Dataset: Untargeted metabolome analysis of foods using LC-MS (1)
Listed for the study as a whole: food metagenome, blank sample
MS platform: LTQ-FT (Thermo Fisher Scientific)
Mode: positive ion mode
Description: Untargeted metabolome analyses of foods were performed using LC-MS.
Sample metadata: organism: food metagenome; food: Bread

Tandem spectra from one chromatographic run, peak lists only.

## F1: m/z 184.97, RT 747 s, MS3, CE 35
64.992 ... 17 / 141.274 ... 100

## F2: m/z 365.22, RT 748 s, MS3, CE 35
185.065 ... 45 / 203.103 ... 100 / 275.198 ... 15 / 305.211 ... 52 / 347.109 ... 15

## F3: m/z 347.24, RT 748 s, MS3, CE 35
185.017 ... 100 / 259.253 ... 5 / 284.533 ... 5 / 317.346 ... 3 / 329.126 ... 58

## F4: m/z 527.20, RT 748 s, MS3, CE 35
203.002 ... 3 / 347.218 ... 30 / 365.126 ... 100 / 437.264 ... 6 / 467.310 ... 14 / 509.314 ... 5

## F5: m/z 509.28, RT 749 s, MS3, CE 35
347.212 ... 100 / 348.055 ... 4 / 361.485 ... 6 / 365.218 ... 12 / 393.249 ... 3 / 458.065 ... 8 / 490.967 ... 2

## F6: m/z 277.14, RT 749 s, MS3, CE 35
114.964 ... 6 / 184.978 ... 100

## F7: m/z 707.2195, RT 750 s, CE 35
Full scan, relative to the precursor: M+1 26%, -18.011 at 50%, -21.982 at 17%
365.193 ... 100 / 543.661 ... 2 / 544.529 ... 4 / 545.380 ... 2

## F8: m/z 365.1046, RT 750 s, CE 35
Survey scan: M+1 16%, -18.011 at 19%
184.984 ... 25 / 202.992 ... 100 / 275.129 ... 14 / 305.155 ... 25 / 335.273 ... 2 / 347.193 ... 62

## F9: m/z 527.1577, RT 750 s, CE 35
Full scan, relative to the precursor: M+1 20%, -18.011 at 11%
347.208 ... 15 / 365.241 ... 100 / 467.325 ... 5 / 509.262 ... 5

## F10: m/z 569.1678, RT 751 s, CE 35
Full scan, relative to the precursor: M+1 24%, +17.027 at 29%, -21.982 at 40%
347.146 ... 4 / 365.238 ... 7 / 389.151 ... 67 / 390.242 ... 3 / 407.188 ... 100 / 408.227 ... 4 / 449.328 ... 2 / 509.288 ... 19 / 551.217 ... 10

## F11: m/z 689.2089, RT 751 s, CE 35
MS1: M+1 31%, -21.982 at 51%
347.230 ... 22 / 365.155 ... 38 / 509.236 ... 38 / 527.219 ... 100 / 569.310 ... 11 / 599.380 ... 24 / 600.412 ... 8 / 629.318 ... 16 / 671.302 ... 45 / 672.391 ... 7

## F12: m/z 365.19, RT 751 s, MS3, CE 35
185.028 ... 26 / 202.974 ... 84 / 259.057 ... 12 / 305.020 ... 40 / 347.218 ... 100

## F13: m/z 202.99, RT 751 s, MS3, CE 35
112.867 ... 100 / 142.951 ... 32 / 172.717 ... 7 / 185.023 ... 27

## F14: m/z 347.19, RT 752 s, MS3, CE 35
185.136 ... 100 / 203.071 ... 55 / 259.048 ... 13 / 268.889 ... 9 / 275.054 ... 15 / 287.052 ... 46 / 299.372 ... 5 / 303.394 ... 3 / 316.987 ... 12 / 329.132 ... 33

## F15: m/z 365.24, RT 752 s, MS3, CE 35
184.957 ... 37 / 202.997 ... 100 / 275.157 ... 17 / 305.163 ... 57 / 347.206 ... 19

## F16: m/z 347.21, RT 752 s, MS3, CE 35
167.092 ... 5 / 185.029 ... 100 / 185.674 ... 4 / 211.984 ... 4 / 245.302 ... 4 / 248.899 ... 5 / 287.054 ... 4 / 317.501 ... 8 / 329.356 ... 4

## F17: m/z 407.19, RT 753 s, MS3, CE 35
203.059 ... 14 / 245.042 ... 7 / 286.761 ... 3 / 287.371 ... 9 / 317.104 ... 2 / 347.213 ... 100 / 389.233 ... 48

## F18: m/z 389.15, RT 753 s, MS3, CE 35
185.016 ... 65 / 202.977 ... 13 / 227.006 ... 100 / 258.946 ... 11 / 269.033 ... 7 / 287.083 ... 6 / 329.167 ... 34 / 347.427 ... 4 / 359.180 ... 13 / 371.253 ... 6

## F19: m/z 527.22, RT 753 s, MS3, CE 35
347.149 ... 36 / 365.203 ... 100 / 437.195 ... 6 / 459.659 ... 2 / 467.325 ... 15 / 509.230 ... 7

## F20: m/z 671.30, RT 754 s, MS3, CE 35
259.836 ... 4 / 347.295 ... 15 / 365.099 ... 28 / 366.226 ... 4 / 407.251 ... 3 / 509.310 ... 100 / 510.406 ... 6 / 525.473 ... 8 / 611.517 ... 3 / 635.973 ... 4

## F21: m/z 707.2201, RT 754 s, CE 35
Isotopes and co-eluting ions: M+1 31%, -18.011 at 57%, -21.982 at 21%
365.145 ... 100

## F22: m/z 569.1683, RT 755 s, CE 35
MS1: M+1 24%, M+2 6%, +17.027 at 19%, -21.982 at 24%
347.205 ... 5 / 365.121 ... 12 / 389.179 ... 100 / 390.200 ... 4 / 407.173 ... 81 / 408.251 ... 4 / 437.225 ... 2 / 479.221 ... 8 / 509.300 ... 35 / 551.262 ... 10

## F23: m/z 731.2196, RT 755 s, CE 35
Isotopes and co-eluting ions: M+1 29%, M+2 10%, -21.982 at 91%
347.139 ... 18 / 365.208 ... 7 / 389.151 ... 17 / 407.228 ... 47 / 509.409 ... 4 / 551.231 ... 58 / 569.280 ... 100 / 570.289 ... 10 / 671.268 ... 24 / 713.354 ... 14

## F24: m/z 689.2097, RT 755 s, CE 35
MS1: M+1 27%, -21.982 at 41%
347.230 ... 21 / 365.160 ... 26 / 509.251 ... 31 / 527.307 ... 100 / 528.340 ... 4 / 569.288 ... 9 / 599.313 ... 15 / 629.289 ... 20 / 671.355 ... 33 / 672.410 ... 4

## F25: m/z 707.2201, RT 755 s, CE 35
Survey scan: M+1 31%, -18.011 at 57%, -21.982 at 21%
365.199 ... 21 / 366.403 ... 28 / 367.079 ... 37 / 528.902 ... 28 / 537.530 ... 100 / 538.195 ... 31 / 626.503 ... 10 / 664.161 ... 12 / 665.693 ... 10 / 690.403 ... 14

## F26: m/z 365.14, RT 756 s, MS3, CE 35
185.058 ... 20 / 203.129 ... 46 / 274.795 ... 2 / 305.163 ... 42 / 347.131 ... 100

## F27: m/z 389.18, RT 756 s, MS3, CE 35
126.133 ... 5 / 168.978 ... 4 / 184.910 ... 35 / 203.283 ... 4 / 227.108 ... 100 / 258.980 ... 4 / 272.965 ... 3 / 301.244 ... 5 / 329.182 ... 30 / 371.149 ... 10

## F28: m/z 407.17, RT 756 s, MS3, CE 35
203.054 ... 24 / 227.194 ... 6 / 245.212 ... 9 / 287.113 ... 25 / 347.213 ... 100 / 348.089 ... 7 / 389.205 ... 71 / 405.069 ... 2

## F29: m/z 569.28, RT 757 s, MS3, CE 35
347.040 ... 3 / 365.264 ... 6 / 389.166 ... 79 / 390.071 ... 2 / 407.212 ... 100 / 408.303 ... 3 / 449.212 ... 3 / 479.356 ... 3 / 509.288 ... 29 / 551.324 ... 6

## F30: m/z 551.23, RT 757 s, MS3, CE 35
227.136 ... 3 / 259.040 ... 4 / 331.159 ... 2 / 347.128 ... 100 / 348.116 ... 3 / 365.225 ... 8 / 389.149 ... 99 / 407.305 ... 3 / 421.360 ... 5 / 460.912 ... 2

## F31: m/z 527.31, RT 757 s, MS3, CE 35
347.163 ... 41 / 365.254 ... 100 / 467.182 ... 16 / 509.454 ... 5

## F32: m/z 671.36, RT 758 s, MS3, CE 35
347.269 ... 14 / 365.310 ... 27 / 509.201 ... 100 / 510.156 ... 10 / 527.354 ... 10 / 552.215 ... 3 / 583.445 ... 9 / 611.075 ... 11 / 653.425 ... 8 / 659.315 ... 6

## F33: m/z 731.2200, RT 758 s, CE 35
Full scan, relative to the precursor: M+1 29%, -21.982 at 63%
347.115 ... 27 / 389.201 ... 9 / 407.217 ... 63 / 551.342 ... 68 / 552.272 ... 5 / 569.248 ... 100 / 570.250 ... 5 / 671.300 ... 31 / 672.326 ... 4 / 713.326 ... 14

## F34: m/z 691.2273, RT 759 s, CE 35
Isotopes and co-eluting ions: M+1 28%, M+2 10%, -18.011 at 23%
348.262 ... 32 / 349.169 ... 52 / 365.258 ... 36 / 510.431 ... 57 / 511.279 ... 53 / 527.322 ... 48 / 528.267 ... 100 / 529.280 ... 26 / 672.311 ... 39 / 673.265 ... 37

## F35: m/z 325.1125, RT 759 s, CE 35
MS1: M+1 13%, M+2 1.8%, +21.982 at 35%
162.971 ... 10 / 252.857 ... 8 / 258.246 ... 6 / 258.938 ... 10 / 268.189 ... 45 / 269.242 ... 14 / 271.072 ... 21 / 288.094 ... 10 / 288.934 ... 100 / 307.084 ... 11

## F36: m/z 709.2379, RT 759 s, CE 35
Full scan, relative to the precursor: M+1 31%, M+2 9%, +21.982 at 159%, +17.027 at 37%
292.305 ... 37 / 365.111 ... 16 / 366.376 ... 100 / 456.267 ... 37 / 537.132 ... 50 / 537.770 ... 56 / 546.285 ... 40 / 610.674 ... 45 / 690.642 ... 19 / 691.259 ... 46

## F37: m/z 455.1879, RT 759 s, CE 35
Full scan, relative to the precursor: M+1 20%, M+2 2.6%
227.901 ... 100 / 339.057 ... 15 / 343.948 ... 11

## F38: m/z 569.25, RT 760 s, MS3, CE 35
347.249 ... 4 / 389.130 ... 53 / 407.220 ... 100 / 509.297 ... 27 / 551.340 ... 3

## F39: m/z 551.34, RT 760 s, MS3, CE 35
185.037 ... 2 / 347.202 ... 100 / 348.149 ... 2 / 365.319 ... 5 / 389.230 ... 62 / 390.292 ... 2

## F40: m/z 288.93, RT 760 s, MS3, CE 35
126.754 ... 48 / 144.749 ... 11 / 163.214 ... 45 / 229.066 ... 26 / 253.172 ... 100 / 271.217 ... 25

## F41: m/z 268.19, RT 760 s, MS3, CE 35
212.135 ... 100

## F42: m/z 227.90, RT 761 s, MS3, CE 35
77.358 ... 11 / 111.966 ... 100

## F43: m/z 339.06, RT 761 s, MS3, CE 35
112.043 ... 18 / 196.076 ... 3 / 222.871 ... 3 / 227.921 ... 100

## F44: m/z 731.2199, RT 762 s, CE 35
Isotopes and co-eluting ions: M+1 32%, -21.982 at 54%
347.126 ... 28 / 389.271 ... 8 / 407.155 ... 61 / 408.194 ... 4 / 551.284 ... 58 / 569.238 ... 100 / 570.297 ... 8 / 671.295 ... 30 / 672.369 ... 4 / 713.314 ... 9

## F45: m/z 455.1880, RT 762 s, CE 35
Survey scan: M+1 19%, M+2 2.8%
227.907 ... 100 / 338.975 ... 13 / 343.987 ... 9

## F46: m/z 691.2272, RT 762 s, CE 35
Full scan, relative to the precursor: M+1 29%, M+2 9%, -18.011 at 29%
348.194 ... 25 / 349.047 ... 55 / 510.237 ... 35 / 511.055 ... 58 / 527.318 ... 36 / 528.208 ... 100 / 529.343 ... 35 / 630.233 ... 37 / 672.373 ... 25 / 673.169 ... 24

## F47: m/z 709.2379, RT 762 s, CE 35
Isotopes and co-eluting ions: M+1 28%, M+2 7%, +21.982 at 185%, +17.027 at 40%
365.382 ... 62 / 366.284 ... 59 / 367.108 ... 31 / 528.962 ... 14 / 537.498 ... 100 / 559.802 ... 9 / 673.141 ... 12 / 690.211 ... 17 / 691.123 ... 8 / 694.863 ... 12

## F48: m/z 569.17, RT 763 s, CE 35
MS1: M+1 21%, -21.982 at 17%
347.203 ... 3 / 365.154 ... 19 / 389.194 ... 100 / 390.250 ... 5 / 407.258 ... 15 / 437.302 ... 3 / 479.206 ... 11 / 509.209 ... 40 / 510.296 ... 4 / 551.258 ... 12

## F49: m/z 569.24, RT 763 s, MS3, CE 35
347.199 ... 2 / 389.229 ... 58 / 407.267 ... 100 / 509.288 ... 29 / 551.356 ... 10

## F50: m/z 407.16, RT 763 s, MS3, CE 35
202.975 ... 18 / 245.195 ... 7 / 287.113 ... 3 / 347.224 ... 100 / 389.231 ... 40 / 390.138 ... 3

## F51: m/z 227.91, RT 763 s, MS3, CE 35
111.906 ... 100

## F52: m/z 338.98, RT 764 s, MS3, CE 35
111.853 ... 11 / 227.901 ... 100

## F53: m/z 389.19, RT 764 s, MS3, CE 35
184.985 ... 100 / 186.154 ... 5 / 226.925 ... 56 / 245.201 ... 11 / 301.242 ... 43 / 317.260 ... 7 / 329.132 ... 57 / 358.774 ... 8 / 371.280 ... 17

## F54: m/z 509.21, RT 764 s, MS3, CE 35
303.447 ... 5 / 305.287 ... 5 / 377.171 ... 47 / 388.615 ... 18 / 389.320 ... 96 / 390.201 ... 3 / 393.123 ... 4 / 419.159 ... 3 / 449.239 ... 100 / 479.224 ... 6

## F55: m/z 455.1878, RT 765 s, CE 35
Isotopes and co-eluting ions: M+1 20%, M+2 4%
227.905 ... 100 / 339.089 ... 11 / 343.964 ... 9

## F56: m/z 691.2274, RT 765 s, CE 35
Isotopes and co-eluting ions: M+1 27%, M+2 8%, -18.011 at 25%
348.178 ... 21 / 349.063 ... 26 / 365.164 ... 23 / 366.270 ... 23 / 510.477 ... 35 / 511.190 ... 43 / 527.185 ... 37 / 528.217 ... 100 / 529.240 ... 38 / 630.296 ... 29

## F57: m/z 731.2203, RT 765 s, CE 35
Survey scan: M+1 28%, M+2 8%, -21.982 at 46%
347.213 ... 32 / 407.186 ... 86 / 408.324 ... 11 / 551.285 ... 73 / 552.253 ... 14 / 569.256 ... 100 / 570.294 ... 23 / 671.294 ... 36 / 672.342 ... 10 / 713.297 ... 16

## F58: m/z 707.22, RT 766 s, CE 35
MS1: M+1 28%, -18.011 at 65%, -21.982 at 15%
365.162 ... 100 / 545.312 ... 3

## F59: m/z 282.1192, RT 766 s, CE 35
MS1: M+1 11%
149.984 ... 100 / 191.992 ... 2

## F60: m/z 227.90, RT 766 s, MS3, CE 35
111.880 ... 100

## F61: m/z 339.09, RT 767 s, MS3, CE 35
111.977 ... 10 / 223.244 ... 3 / 227.877 ... 100

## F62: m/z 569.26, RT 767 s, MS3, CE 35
227.081 ... 3 / 347.129 ... 6 / 389.152 ... 41 / 390.165 ... 6 / 407.197 ... 100 / 408.162 ... 9 / 509.217 ... 30 / 510.376 ... 4 / 551.169 ... 15 / 552.620 ... 3

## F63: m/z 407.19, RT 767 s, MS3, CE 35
203.003 ... 18 / 227.098 ... 3 / 244.989 ... 5 / 287.103 ... 4 / 317.144 ... 2 / 328.990 ... 2 / 347.132 ... 100 / 348.257 ... 5 / 389.230 ... 54 / 390.215 ... 8

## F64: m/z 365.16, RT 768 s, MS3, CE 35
185.078 ... 10 / 203.106 ... 68 / 244.969 ... 10 / 305.300 ... 60 / 347.168 ... 100 / 347.770 ... 2

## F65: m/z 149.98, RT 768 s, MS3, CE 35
93.925 ... 43 / 133.286 ... 100

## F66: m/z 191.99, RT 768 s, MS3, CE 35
135.063 ... 3 / 138.152 ... 11 / 147.110 ... 20 / 161.985 ... 41 / 164.953 ... 11 / 174.157 ... 6 / 176.892 ... 3 / 183.033 ... 100

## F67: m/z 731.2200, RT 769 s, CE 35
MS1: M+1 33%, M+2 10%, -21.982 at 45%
347.134 ... 30 / 389.250 ... 10 / 407.202 ... 76 / 408.297 ... 11 / 551.263 ... 72 / 552.245 ... 14 / 569.240 ... 100 / 570.292 ... 21 / 671.303 ... 30 / 713.328 ... 15

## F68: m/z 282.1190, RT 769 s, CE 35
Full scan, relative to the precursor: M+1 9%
150.010 ... 100 / 192.081 ... 3 / 264.112 ... 3 / 273.091 ... 4

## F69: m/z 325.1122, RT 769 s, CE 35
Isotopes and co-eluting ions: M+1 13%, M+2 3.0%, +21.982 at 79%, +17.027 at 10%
212.062 ... 4 / 268.143 ... 100 / 269.218 ... 20 / 270.933 ... 2 / 288.834 ... 17

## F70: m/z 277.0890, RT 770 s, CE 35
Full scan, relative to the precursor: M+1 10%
114.952 ... 8 / 147.944 ... 4 / 184.942 ... 100 / 235.263 ... 4 / 259.155 ... 4

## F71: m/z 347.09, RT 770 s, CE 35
185.055 ... 67 / 257.021 ... 24 / 287.004 ... 59 / 289.153 ... 6 / 293.080 ... 4 / 299.115 ... 3 / 301.144 ... 12 / 317.207 ... 4 / 329.218 ... 100 / 338.067 ... 3

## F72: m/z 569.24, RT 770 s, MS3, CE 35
389.157 ... 52 / 390.185 ... 4 / 407.180 ... 100 / 408.207 ... 9 / 479.305 ... 2 / 509.167 ... 30 / 510.184 ... 3 / 551.341 ... 18 / 552.337 ... 4

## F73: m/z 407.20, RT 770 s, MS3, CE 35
203.186 ... 6 / 245.321 ... 3 / 347.188 ... 100 / 348.247 ... 10 / 389.298 ... 53

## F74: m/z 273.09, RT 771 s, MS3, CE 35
101.048 ... 3 / 183.025 ... 19 / 192.023 ... 100 / 192.946 ... 3 / 264.116 ... 37

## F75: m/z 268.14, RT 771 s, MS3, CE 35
212.132 ... 100 / 252.164 ... 8

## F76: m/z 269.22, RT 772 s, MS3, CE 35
212.096 ... 51 / 213.136 ... 100 / 253.232 ... 9 / 254.186 ... 3

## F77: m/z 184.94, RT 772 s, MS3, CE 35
77.917 ... 21 / 111.011 ... 100 / 176.074 ... 69

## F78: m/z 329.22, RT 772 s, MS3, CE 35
186.112 ... 34 / 214.893 ... 31 / 227.180 ... 24 / 239.064 ... 34 / 241.297 ... 42 / 262.918 ... 11 / 269.045 ... 30 / 283.284 ... 60 / 293.169 ... 100 / 311.095 ... 93

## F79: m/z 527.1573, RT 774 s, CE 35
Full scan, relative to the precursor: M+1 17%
185.011 ... 2 / 347.143 ... 32 / 365.181 ... 100 / 393.238 ... 4 / 394.228 ... 8 / 395.271 ... 2 / 467.298 ... 12 / 509.198 ... 8

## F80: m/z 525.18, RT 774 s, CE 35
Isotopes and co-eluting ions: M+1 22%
231.133 ... 3 / 317.107 ... 10 / 335.147 ... 3 / 377.262 ... 6 / 393.246 ... 100 / 394.239 ... 13 / 407.322 ... 3 / 437.266 ... 5 / 479.211 ... 17 / 480.198 ... 3

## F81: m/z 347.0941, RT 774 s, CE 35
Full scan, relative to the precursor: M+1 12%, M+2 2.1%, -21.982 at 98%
185.028 ... 66 / 200.834 ... 5 / 203.122 ... 10 / 257.120 ... 22 / 273.199 ... 3 / 287.181 ... 56 / 301.205 ... 8 / 317.097 ... 4 / 329.199 ... 100 / 337.236 ... 3

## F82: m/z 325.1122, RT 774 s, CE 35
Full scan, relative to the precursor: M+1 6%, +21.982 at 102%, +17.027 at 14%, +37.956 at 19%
162.891 ... 3 / 212.164 ... 3 / 253.067 ... 2 / 258.762 ... 4 / 268.123 ... 100 / 269.229 ... 21 / 271.020 ... 5 / 288.356 ... 3 / 288.966 ... 19 / 306.935 ... 5

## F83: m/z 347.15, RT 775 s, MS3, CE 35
185.034 ... 75 / 203.015 ... 19 / 259.016 ... 24 / 275.159 ... 32 / 281.136 ... 6 / 287.075 ... 96 / 317.316 ... 25 / 329.141 ... 100

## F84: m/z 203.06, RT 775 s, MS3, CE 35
185.020 ... 100

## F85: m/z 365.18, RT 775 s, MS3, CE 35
184.974 ... 91 / 202.952 ... 100 / 275.194 ... 2 / 305.216 ... 34 / 335.279 ... 3 / 347.169 ... 87

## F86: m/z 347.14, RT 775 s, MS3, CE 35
185.022 ... 100 / 259.165 ... 12 / 317.170 ... 3 / 318.943 ... 3 / 329.334 ... 4

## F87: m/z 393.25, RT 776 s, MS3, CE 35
184.969 ... 6 / 203.023 ... 7 / 231.106 ... 100 / 246.142 ... 4 / 275.167 ... 4 / 305.029 ... 18 / 306.068 ... 5 / 329.204 ... 7 / 347.177 ... 50 / 365.179 ... 3

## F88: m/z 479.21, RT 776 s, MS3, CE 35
244.961 ... 3 / 316.774 ... 6 / 335.228 ... 27 / 347.178 ... 48 / 377.231 ... 100 / 378.418 ... 7 / 391.166 ... 5 / 407.387 ... 4 / 421.303 ... 13 / 461.228 ... 25

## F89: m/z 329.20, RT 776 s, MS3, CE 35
167.216 ... 27 / 184.973 ... 51 / 203.355 ... 17 / 239.119 ... 53 / 241.072 ... 40 / 256.069 ... 18 / 285.161 ... 21 / 299.163 ... 100 / 309.219 ... 24 / 311.271 ... 83

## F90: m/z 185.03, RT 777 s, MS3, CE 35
167.137 ... 100

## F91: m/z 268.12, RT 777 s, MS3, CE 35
212.096 ... 100 / 252.114 ... 6

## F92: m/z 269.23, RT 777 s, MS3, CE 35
184.206 ... 3 / 185.107 ... 5 / 212.293 ... 46 / 213.136 ... 100 / 252.423 ... 2 / 253.084 ... 8

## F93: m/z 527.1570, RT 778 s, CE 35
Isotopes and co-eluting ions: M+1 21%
347.173 ... 35 / 365.169 ... 100 / 394.261 ... 6 / 467.200 ... 16 / 509.273 ... 10

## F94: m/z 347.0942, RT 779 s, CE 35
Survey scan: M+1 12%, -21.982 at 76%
185.005 ... 56 / 202.975 ... 8 / 220.970 ... 4 / 257.151 ... 22 / 269.030 ... 3 / 273.053 ... 4 / 287.140 ... 40 / 317.104 ... 3 / 328.132 ... 8 / 329.183 ... 100

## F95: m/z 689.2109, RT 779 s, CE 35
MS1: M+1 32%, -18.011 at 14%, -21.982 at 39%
347.133 ... 34 / 365.196 ... 23 / 509.290 ... 93 / 527.335 ... 100 / 528.282 ... 11 / 569.205 ... 14 / 599.242 ... 4 / 629.311 ... 45 / 630.322 ... 5 / 671.312 ... 21

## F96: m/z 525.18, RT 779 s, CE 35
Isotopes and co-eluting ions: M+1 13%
231.071 ... 3 / 317.156 ... 9 / 335.202 ... 3 / 377.190 ... 6 / 393.192 ... 100 / 394.252 ... 14 / 407.242 ... 3 / 435.186 ... 4 / 437.216 ... 6 / 479.239 ... 19

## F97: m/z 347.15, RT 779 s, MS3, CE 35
167.031 ... 6 / 185.088 ... 36 / 203.121 ... 26 / 227.208 ... 4 / 259.094 ... 11 / 265.537 ... 5 / 275.080 ... 4 / 287.088 ... 68 / 317.211 ... 40 / 329.186 ... 100

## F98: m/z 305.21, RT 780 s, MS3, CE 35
185.041 ... 7 / 243.872 ... 3 / 245.155 ... 100 / 275.373 ... 10 / 287.219 ... 15

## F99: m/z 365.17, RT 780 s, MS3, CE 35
185.062 ... 46 / 202.975 ... 100 / 245.168 ... 2 / 275.111 ... 7 / 305.112 ... 44 / 347.173 ... 42

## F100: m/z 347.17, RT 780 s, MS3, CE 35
185.015 ... 100 / 304.909 ... 3 / 314.979 ... 2 / 329.213 ... 6
